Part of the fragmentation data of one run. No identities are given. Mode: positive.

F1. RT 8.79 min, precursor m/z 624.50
peak_list = [(133.085, 185), (355.066, 259), (591.359, 374), (604.356, 261), (605.360, 162), (608.385, 999), (609.388, 409), (610.178, 448), (611.177, 289), (612.176, 161)]

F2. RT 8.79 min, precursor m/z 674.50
peak_list = [(89.060, 113), (133.087, 287), (177.113, 192), (635.389, 407), (636.395, 151), (652.414, 999), (653.420, 428), (654.416, 156), (657.368, 128), (669.312, 193)]

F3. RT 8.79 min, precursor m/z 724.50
peak_list = [(701.396, 66), (702.401, 32), (713.335, 171), (714.338, 61), (715.336, 36), (717.365, 999), (718.371, 401), (719.380, 279), (720.389, 102), (721.392, 39)]

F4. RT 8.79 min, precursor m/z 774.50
peak_list = [(751.470, 23), (757.366, 999), (758.367, 379), (759.369, 200), (760.359, 52), (763.432, 111), (764.448, 68), (765.460, 41), (766.810, 21), (769.454, 21)]

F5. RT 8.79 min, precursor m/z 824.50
peak_list = [(794.495, 47), (801.392, 999), (802.399, 393), (803.396, 227), (804.405, 68), (804.490, 49), (807.476, 53), (808.497, 75), (821.512, 55), (824.489, 106)]

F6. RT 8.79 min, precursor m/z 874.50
peak_list = [(850.029, 665), (850.529, 999), (851.032, 768), (857.522, 564), (858.517, 643), (862.516, 772), (863.523, 594), (864.525, 723), (872.533, 933), (872.870, 913)]

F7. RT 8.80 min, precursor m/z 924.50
peak_list = [(905.548, 986), (906.069, 680), (907.451, 544), (909.892, 576), (910.225, 583), (914.903, 705), (915.234, 999), (915.565, 797), (919.564, 693), (920.563, 541)]

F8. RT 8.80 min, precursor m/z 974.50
peak_list = [(951.483, 576), (952.248, 283), (952.485, 254), (952.589, 194), (953.246, 200), (953.510, 176), (957.567, 286), (958.565, 193), (971.374, 999), (972.370, 549)]

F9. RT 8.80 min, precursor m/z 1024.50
peak_list = [(989.277, 281), (1001.602, 319), (1003.615, 326), (1015.391, 320), (1018.604, 999), (1019.596, 433), (1020.609, 531), (1021.296, 328), (1021.591, 453), (1022.597, 329)]

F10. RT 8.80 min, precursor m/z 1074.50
peak_list = [(1051.657, 648), (1053.024, 977), (1053.272, 857), (1053.510, 736), (1054.022, 999), (1054.292, 690), (1054.615, 774), (1062.488, 568), (1062.646, 797), (1067.553, 920)]

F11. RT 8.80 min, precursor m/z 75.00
peak_list = [(53.003, 187), (59.051, 999), (60.059, 118), (60.082, 87), (61.032, 133), (63.998, 51), (69.044, 236), (70.066, 116), (72.081, 54), (73.063, 118)]

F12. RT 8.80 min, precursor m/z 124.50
peak_list = [(58.065, 691), (59.050, 345), (59.072, 209), (65.038, 264), (72.080, 110), (73.064, 270), (91.053, 176), (118.088, 999), (120.076, 107), (121.032, 190)]

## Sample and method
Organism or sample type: Homo sapiens
Mass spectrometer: TripleTOF 5600+
Material: serum
Method: SWATH positive mode
Clinical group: NASH with hepatocellular carcinoma
Data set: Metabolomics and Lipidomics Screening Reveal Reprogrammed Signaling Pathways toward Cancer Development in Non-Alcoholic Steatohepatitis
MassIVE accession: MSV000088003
